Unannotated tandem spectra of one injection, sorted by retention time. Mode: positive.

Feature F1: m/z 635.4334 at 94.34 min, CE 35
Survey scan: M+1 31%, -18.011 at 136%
617.4710 100
616.6705 28
599.2957 29
559.0206 9
543.7342 5
540.4191 6
505.1833 5
502.5425 5
498.8576 5
473.5016 5
472.4299 6
461.5577 5
421.1370 5
341.3579 7
298.3061 6
271.1063 5
257.2267 5
210.2173 7

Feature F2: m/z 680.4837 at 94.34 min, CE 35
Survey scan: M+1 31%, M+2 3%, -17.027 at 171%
671.3544 11
663.4404 38
662.3637 100
644.1987 8
631.3292 6
622.6508 5
620.4490 9
613.5645 5
605.3608 10
576.8135 5
549.2004 5
522.3900 5
505.2428 10
334.9645 5
327.1358 9
311.2809 5
301.0298 6
291.2378 7

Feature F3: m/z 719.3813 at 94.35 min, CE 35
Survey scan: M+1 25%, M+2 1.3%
701.5943 34
700.5294 68
682.6951 14
661.6446 11
599.2631 29
584.2556 13
582.2612 9
581.3836 11
545.3973 19
507.4083 30
469.3217 19
423.2631 57
406.2919 17
405.3644 100
387.2906 93
369.3619 43
351.2460 11
303.2864 11

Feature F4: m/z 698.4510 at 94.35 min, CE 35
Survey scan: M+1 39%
681.6195 7
680.5771 3
667.3828 4
663.3505 13
646.3712 14
645.4525 40
627.2020 3
601.7121 2
519.3932 4
502.5078 19
501.4119 100
487.4927 3
484.5756 3
483.4279 9
307.2354 3

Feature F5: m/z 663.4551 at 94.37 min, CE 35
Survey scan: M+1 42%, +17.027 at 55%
607.3602 100
551.3434 45
495.3546 4

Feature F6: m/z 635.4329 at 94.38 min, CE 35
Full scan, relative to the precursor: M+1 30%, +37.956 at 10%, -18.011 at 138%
618.3804 27
617.4035 100
616.5609 14
604.2552 4
599.3802 35
597.9398 9
593.6136 10
576.3334 5
562.9355 5
542.1188 5
484.3386 5
475.0529 5
461.3627 10
417.3845 7
353.3238 7
325.3665 6
322.3775 5
255.0069 5

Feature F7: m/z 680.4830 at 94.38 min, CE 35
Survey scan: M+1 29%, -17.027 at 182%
663.2984 25
662.4070 100
651.3965 3
648.4959 3
641.8124 5
621.5930 6
605.4438 3
574.5755 8
518.4603 3
514.7024 5
380.0961 5
301.0860 3
263.9714 4
261.2215 5
256.9359 4
225.0800 3

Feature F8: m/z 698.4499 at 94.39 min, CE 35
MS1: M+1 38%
667.3777 3
663.3356 17
646.4653 7
645.4453 54
627.3475 3
519.4169 3
502.5139 13
501.4323 100
483.3162 10

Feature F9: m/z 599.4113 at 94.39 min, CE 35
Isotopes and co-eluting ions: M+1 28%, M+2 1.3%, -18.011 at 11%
581.4174 100
563.5423 12
543.2074 7
525.6531 6
507.4293 38
431.4222 10
423.3173 8
419.4689 9
401.4410 6
391.2268 15
387.3820 8
377.3357 7
373.3201 5
365.2604 7
355.4041 6
301.2436 5
249.2027 6
221.1473 35

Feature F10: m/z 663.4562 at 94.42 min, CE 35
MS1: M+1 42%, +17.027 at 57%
607.3277 100
551.3262 45
495.4096 4

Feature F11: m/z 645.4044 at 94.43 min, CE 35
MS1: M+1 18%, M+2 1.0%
627.4054 100
609.4874 49
591.4525 6
571.3778 11
541.4249 8
433.4749 24
415.3738 10
397.4526 11
395.3159 8
359.3262 15
341.2879 27
339.3339 12
287.2896 6
285.3548 6
279.0662 5
269.2334 13
267.3020 6
233.0628 6

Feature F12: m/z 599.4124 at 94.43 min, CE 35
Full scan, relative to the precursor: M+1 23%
581.4254 100
563.6589 14
507.4229 37
441.2302 6
431.3899 9
423.2089 7
419.3704 9
401.4233 5
391.2731 23
387.2784 6
377.3663 5
375.2196 7
359.4457 6
351.3404 5
299.2600 6
249.2376 6
233.2098 8
221.2166 29

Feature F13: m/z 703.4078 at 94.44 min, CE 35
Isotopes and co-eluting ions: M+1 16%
491.4295 100
453.2793 28

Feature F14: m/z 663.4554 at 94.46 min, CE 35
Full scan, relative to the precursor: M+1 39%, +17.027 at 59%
645.4595 3
607.3537 100
551.4026 47
495.3029 5

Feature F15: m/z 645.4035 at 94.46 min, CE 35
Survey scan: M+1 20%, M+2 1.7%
627.4136 100
609.5002 63
591.3696 12
585.4182 8
571.4772 8
567.4672 7
501.4910 10
433.3647 39
415.3649 23
395.3182 18
359.2864 14
341.3674 27
339.2653 7
323.3050 13
269.2478 20
265.0291 7
215.2033 8
194.9983 7

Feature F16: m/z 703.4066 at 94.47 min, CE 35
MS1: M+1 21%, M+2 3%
491.3569 100
453.3691 30

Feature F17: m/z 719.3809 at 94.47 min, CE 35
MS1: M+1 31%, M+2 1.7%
701.4758 17
692.1028 5
675.3227 5
639.6238 8
607.6201 9
600.3792 7
598.8608 5
584.5855 5
546.5629 6
526.5775 6
508.5955 22
507.3658 100
470.4106 10
469.3141 27
423.2110 7
406.1422 10
387.2814 6
382.2205 4

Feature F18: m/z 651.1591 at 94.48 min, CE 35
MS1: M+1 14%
565.1777 3
519.2167 64
475.1626 3
433.1221 5
403.3265 2
271.1373 100

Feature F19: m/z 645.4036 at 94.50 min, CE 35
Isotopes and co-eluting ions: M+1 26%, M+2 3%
627.4252 100
609.4338 54
597.5596 7
591.4708 11
585.3882 7
573.3276 7
553.5707 9
501.5483 11
433.2454 26
415.3355 12
395.4191 14
359.2773 17
341.2774 20
323.1821 10
307.1422 6
287.2696 6
269.2197 13
211.1258 9

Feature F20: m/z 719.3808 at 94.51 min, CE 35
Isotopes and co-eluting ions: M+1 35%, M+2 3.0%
701.6142 18
674.2130 9
673.3978 4
662.7672 8
661.5645 5
582.1453 6
533.8696 5
508.3214 17
507.3341 100
495.5304 4
471.3741 5
469.3053 27
406.4500 6
399.4171 4
388.4255 7
368.0347 8
251.1554 4
222.1053 4

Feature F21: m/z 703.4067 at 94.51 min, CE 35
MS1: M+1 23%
491.3321 100
453.3810 24

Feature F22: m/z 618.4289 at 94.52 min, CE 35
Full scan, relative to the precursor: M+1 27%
601.4231 100
600.5258 51
583.5975 98
582.4694 37
529.5723 14
521.4551 12
499.4494 10
491.4207 14
415.3500 16
401.4331 12
383.4727 18
364.9953 16
350.3705 18
300.1652 18
284.2389 13
255.1138 11
233.1656 19
225.0394 18

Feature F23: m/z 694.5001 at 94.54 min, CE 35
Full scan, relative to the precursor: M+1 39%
663.3907 100
607.3777 6

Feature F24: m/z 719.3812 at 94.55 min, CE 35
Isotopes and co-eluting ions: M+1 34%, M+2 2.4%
701.4481 28
676.3293 4
661.6733 10
656.6368 5
647.4513 5
645.8026 5
629.9965 9
607.6584 8
508.5090 15
507.3474 100
470.5467 6
469.3352 29
425.2495 8
423.1904 5
387.4203 5
378.2222 4
360.4065 11
331.2021 4

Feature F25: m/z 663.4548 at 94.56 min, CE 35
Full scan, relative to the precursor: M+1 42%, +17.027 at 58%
608.3570 47
607.3798 100
552.4210 17
551.3479 40
495.3057 3

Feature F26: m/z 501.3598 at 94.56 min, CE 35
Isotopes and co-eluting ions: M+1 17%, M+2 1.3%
483.4507 75
465.5319 10
445.4913 10
427.4883 31
409.4899 100
403.4604 7
391.4574 19
381.2623 7
329.1529 6
325.2343 5
283.2664 7
269.1909 8
261.1011 5
233.1682 5
215.0706 8
195.1470 23
159.1729 14
149.0081 6

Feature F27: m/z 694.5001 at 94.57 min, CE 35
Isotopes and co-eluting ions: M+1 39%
664.4822 44
663.4000 100
607.3518 5

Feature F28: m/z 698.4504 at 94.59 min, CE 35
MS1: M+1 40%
680.2791 2
666.3676 8
663.2462 13
645.4852 40
627.3874 3
609.4308 3
599.5360 3
519.5142 3
501.4813 100
483.5168 6
409.4376 3
307.2303 3

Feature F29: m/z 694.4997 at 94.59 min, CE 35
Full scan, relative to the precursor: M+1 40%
663.3802 100
607.3753 6

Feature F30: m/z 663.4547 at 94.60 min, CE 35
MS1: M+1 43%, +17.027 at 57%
608.4338 42
607.3994 100
552.3028 17
551.3420 36
495.3900 3

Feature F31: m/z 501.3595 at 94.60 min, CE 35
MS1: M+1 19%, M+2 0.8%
483.4693 82
465.5210 9
445.4596 12
427.4399 26
409.4665 100
403.3541 8
391.3751 35
297.2790 5
269.2947 10
253.1516 7
223.1622 5
215.1967 8
213.0806 6
209.2424 7
195.1259 27
185.1455 7
159.1017 19
149.0661 7

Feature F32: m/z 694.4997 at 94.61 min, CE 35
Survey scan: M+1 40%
664.4172 46
663.3886 100
608.4742 2
607.3979 4

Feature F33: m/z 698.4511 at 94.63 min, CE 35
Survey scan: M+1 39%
666.3682 10
663.3415 12
645.4749 46
627.4871 5
599.6751 2
519.4623 2
501.4271 100
483.4891 8
307.3303 4

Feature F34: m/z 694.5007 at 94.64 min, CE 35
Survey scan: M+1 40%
663.3943 100
607.4572 7

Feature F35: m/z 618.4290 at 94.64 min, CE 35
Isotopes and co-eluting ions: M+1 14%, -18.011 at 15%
601.1754 7
600.4802 100
599.6614 73
582.4750 65
572.9424 7
564.4103 11
500.6550 8
490.3340 10
432.4459 6
391.4053 7
383.2347 11
360.0869 7
353.3608 8
301.2441 6
261.2610 9
233.1911 11
225.1576 7
207.1967 7

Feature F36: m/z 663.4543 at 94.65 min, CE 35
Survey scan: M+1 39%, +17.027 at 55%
608.4469 53
607.4006 100
552.3178 24
551.3642 38
496.5341 3
495.3060 3

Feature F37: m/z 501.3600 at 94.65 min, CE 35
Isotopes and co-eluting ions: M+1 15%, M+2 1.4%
483.5472 100
482.9262 14
465.4133 18
427.4352 31
403.3415 11
391.3946 55
327.3146 8
325.2256 9
289.3167 12
269.2198 8
251.3014 7
215.1983 13
211.1538 9
195.1606 48
177.1998 8
172.9957 9
159.0994 10
149.1627 11

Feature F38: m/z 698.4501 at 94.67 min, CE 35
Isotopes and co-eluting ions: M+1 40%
666.5699 9
665.8354 3
663.2825 19
645.4991 54
627.4448 5
609.4744 3
599.5584 3
501.4989 100
483.3404 8
409.4938 4
269.1295 2

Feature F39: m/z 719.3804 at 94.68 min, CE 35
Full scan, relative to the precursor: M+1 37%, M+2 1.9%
709.9743 6
702.1732 8
701.3611 20
700.5930 39
672.2415 5
645.3967 7
621.8047 6
619.3123 9
592.7160 9
584.4808 6
583.7974 8
579.8071 5
543.7917 7
507.3593 100
495.2039 7
469.4156 12
423.3141 5
387.1852 7

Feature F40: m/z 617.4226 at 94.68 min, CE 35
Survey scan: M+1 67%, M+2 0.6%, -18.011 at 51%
599.5432 100
598.7796 22
581.4716 8
571.0908 6
559.5145 11
525.4091 6
505.0300 2
445.3594 3
443.2847 3
431.4293 13
419.4225 2
367.2960 2
347.3182 3
305.2225 2
291.2419 2
261.2472 3
221.1062 7
197.1322 3

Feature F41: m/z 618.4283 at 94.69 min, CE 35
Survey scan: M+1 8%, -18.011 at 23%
600.5115 100
599.5500 59
590.3818 6
582.4283 61
567.6096 6
560.4231 4
559.5110 11
531.6800 5
526.4909 7
524.4719 6
432.3967 17
431.4456 14
414.0295 5
398.4462 5
311.3392 13
300.1790 5
209.1020 6
208.0964 8

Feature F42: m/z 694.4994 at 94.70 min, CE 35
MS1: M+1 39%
664.4036 52
663.4219 100
608.3974 3
607.3478 5

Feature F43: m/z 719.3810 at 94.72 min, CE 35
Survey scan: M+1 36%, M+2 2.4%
701.3723 20
700.5562 56
683.5366 9
676.4752 6
669.5373 10
661.8984 12
653.0455 5
626.4786 17
607.4995 9
584.5400 14
561.0672 8
548.1161 6
507.3347 100
469.2849 18
443.2543 8
369.8044 10
307.0066 6
298.8092 6

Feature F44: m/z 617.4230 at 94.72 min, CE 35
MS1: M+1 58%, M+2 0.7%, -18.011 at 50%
599.4745 100
598.7914 16
581.5241 16
575.5734 4
571.4138 4
559.3639 8
519.2902 3
431.3665 13
413.4177 3
401.4005 4
391.3804 5
389.4489 3
377.4017 5
311.3085 4
263.2373 3
225.1341 7
223.0478 3
221.2046 8

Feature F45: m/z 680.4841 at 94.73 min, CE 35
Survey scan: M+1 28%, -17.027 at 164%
663.6900 22
662.5301 100
661.2294 4
644.0711 5
634.1523 4
621.3764 7
581.7875 6
535.7086 6
496.5774 12
458.1387 6
427.4894 8
397.7788 5
371.1554 4
366.1926 4
310.7781 5
309.3723 5
299.3407 4
226.9735 5

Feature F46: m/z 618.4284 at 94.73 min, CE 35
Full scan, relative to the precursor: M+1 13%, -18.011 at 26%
608.7375 4
600.5436 100
599.6329 46
582.4752 37
578.2459 4
499.6011 4
432.5308 5
414.4943 8
392.4832 4
378.3936 4
285.3434 4
263.1753 6
253.1357 4
233.0713 4
225.1370 5
223.0362 4
221.1801 8
209.1868 6

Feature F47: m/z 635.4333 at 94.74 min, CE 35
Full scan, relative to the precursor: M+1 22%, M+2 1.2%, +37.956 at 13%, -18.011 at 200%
618.4417 37
617.3386 100
612.6567 3
599.2997 8
591.2748 3
589.5593 6
577.7956 4
574.4844 5
571.8315 5
493.5698 3
460.3130 4
459.3226 3
447.7683 3
407.0073 3
403.9829 4
367.2247 3
343.3923 2
299.3451 3

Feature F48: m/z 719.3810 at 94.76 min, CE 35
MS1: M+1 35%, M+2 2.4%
701.4448 38
700.3894 12
683.4731 6
682.2875 10
675.3165 9
673.2198 5
620.6125 12
584.5236 13
539.4922 5
536.0037 5
530.1863 5
507.3846 100
492.5685 9
469.3804 41
431.0986 10
409.3069 10
341.2288 6
298.3502 5

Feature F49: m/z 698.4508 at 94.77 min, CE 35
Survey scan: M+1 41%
680.5865 2
667.4699 3
663.4203 16
662.7851 2
646.5165 4
645.4348 44
627.4924 4
502.4533 5
501.4442 100
483.5027 6
307.3674 2

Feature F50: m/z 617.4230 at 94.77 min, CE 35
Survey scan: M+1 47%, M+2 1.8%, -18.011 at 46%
599.6031 100
598.9780 45
581.5567 20
571.4403 7
559.4645 6
541.4327 5
499.4399 7
431.3760 20
413.3951 4
409.3259 6
391.3663 9
377.3028 7
299.2845 4
273.2070 5
263.2205 7
225.2281 7
223.2157 7
221.0553 5

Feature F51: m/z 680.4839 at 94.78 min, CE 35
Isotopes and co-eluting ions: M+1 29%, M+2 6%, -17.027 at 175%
663.2430 52
662.0643 100
648.6130 9
638.0383 8
634.5350 13
612.6180 8
611.3990 8
605.8426 12
563.6514 9
513.3336 9
483.5798 10
475.3705 15
427.2788 13
384.0685 8
357.3013 12
301.1015 12
295.1576 9
234.0537 8

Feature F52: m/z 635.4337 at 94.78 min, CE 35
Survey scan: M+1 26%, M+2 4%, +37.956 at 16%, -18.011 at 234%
618.4130 45
617.4281 100
616.3026 5
599.4731 15
595.5787 3
549.4611 3
530.2459 3
520.4645 4
493.5131 3
424.0895 3
397.2561 5
385.0319 3
317.2201 3
291.2229 4
286.2878 3
262.1440 3
221.1748 5
199.9456 3

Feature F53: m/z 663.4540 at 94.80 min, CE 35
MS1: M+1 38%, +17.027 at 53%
607.4042 100
551.3488 47
529.5034 3
495.4049 5

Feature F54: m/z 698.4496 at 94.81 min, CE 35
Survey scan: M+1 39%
663.3112 12
646.5085 5
645.4367 48
627.2939 3
609.4160 2
519.3513 2
502.4786 9
501.4246 100
483.5118 6
409.4459 2
307.2693 3

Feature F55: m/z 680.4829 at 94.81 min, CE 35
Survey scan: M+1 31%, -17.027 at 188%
671.9789 12
663.4222 100
662.2817 54
643.9658 10
630.8699 9
623.0518 11
613.4968 13
607.7065 10
606.9323 17
550.6190 9
549.7067 9
536.3731 12
512.0311 15
508.8602 8
490.5269 9
487.3871 22
323.9904 14
285.9315 9

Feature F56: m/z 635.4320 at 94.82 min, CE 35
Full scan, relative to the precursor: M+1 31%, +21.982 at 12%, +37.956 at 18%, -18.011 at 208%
618.4084 39
617.3657 100
616.7307 12
599.5215 7
581.3633 3
529.1968 3
493.7502 3
457.2111 3
454.5025 3
397.4657 4
380.2014 3
339.4023 2
336.0538 3
291.3283 3
277.2639 3
269.2496 2
251.0410 3
220.8960 3

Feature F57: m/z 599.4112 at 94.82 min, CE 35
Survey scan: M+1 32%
581.5151 100
563.4960 11
541.5833 9
507.4865 38
499.4133 6
431.4526 10
419.4214 16
391.4715 23
387.3771 11
377.2209 7
313.2111 10
287.2421 13
275.3296 8
221.1940 34
209.1369 7
203.1632 6
183.0353 6
180.9885 7

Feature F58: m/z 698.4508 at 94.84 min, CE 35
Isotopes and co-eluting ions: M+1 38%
663.2805 17
646.5117 6
645.3944 47
627.4334 2
519.5253 2
502.4575 6
501.4482 100
483.3760 8

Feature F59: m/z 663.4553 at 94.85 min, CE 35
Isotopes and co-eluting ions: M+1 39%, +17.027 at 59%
645.4791 3
607.3491 100
551.3275 45
495.4263 5

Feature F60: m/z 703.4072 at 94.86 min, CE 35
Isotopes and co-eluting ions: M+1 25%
491.3607 100
453.3284 25

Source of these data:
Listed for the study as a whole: Petroselinum crispum, blank sample
Acquired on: LTQ-FT (Thermo Fisher Scientific)
Sample: organism: Petroselinum crispum; cultivar: Paramount; tissue: shoot; treatment: cultivation shelf grown, 15N labeled
Study: LC-MS analysis of parsley
